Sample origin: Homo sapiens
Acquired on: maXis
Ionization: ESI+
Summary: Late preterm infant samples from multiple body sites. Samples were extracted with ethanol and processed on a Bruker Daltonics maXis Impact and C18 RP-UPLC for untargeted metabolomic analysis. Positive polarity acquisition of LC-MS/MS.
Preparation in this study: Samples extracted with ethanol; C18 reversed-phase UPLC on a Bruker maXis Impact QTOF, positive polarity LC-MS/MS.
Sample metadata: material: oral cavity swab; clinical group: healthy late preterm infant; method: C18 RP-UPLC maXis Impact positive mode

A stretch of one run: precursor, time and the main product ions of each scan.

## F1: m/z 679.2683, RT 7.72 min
243.105	2
337.112	53
338.115	12
365.144	100
366.148	26
367.150	3
677.497	49

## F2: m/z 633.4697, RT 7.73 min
261.115	3
262.122	1
337.114	3
409.133	3
410.138	3
411.142	1
508.209	2
549.331	2
630.251	15
631.261	4
631.442	3
633.469	100

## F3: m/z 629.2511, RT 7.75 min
89.063	5
133.090	8
163.080	4
177.117	3
261.114	28
262.120	9
287.093	4
337.112	17
338.117	3
409.135	36
410.136	5
507.212	10
508.215	6
629.250	100

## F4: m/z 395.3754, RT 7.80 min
95.088	29
105.072	21
107.088	23
123.119	17
131.089	38
133.104	36
145.105	100
147.119	41
159.121	99
161.135	29
173.136	24
199.150	18
213.168	23
395.375	71

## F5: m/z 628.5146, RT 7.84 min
89.062	39
133.089	100
177.115	51
329.310	16
337.113	33
407.066	16
409.063	14
409.129	28
507.210	17
611.491	35
612.480	13
625.052	25
625.431	14
628.511	16

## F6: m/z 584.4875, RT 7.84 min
89.062	100
127.152	22
133.088	88
177.117	40
197.233	16
267.162	13
270.322	74
271.326	19
329.309	13
337.110	32
371.234	26
483.374	14
484.383	13
567.458	17

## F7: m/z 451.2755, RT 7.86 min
133.088	5
163.116	4
179.006	4
215.030	4
233.163	4
395.214	10
407.064	6
435.333	11
451.277	100

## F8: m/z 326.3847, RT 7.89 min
160.992	2
186.226	23
197.017	3
326.385	100

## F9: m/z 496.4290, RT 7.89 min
89.061	63
133.089	86
177.115	28
334.101	39
494.346	29
494.539	27
494.578	100

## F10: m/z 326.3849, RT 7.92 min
105.034	4
186.225	17
187.227	6
197.019	5
326.385	100

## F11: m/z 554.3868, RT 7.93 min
233.076	4
337.105	6
365.147	4
447.309	6
505.343	4
517.339	5
551.368	10
551.877	4
554.383	100

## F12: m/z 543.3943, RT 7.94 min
89.062	12
117.093	15
233.081	14
313.206	13
337.113	100
389.261	19
540.550	12
541.371	10
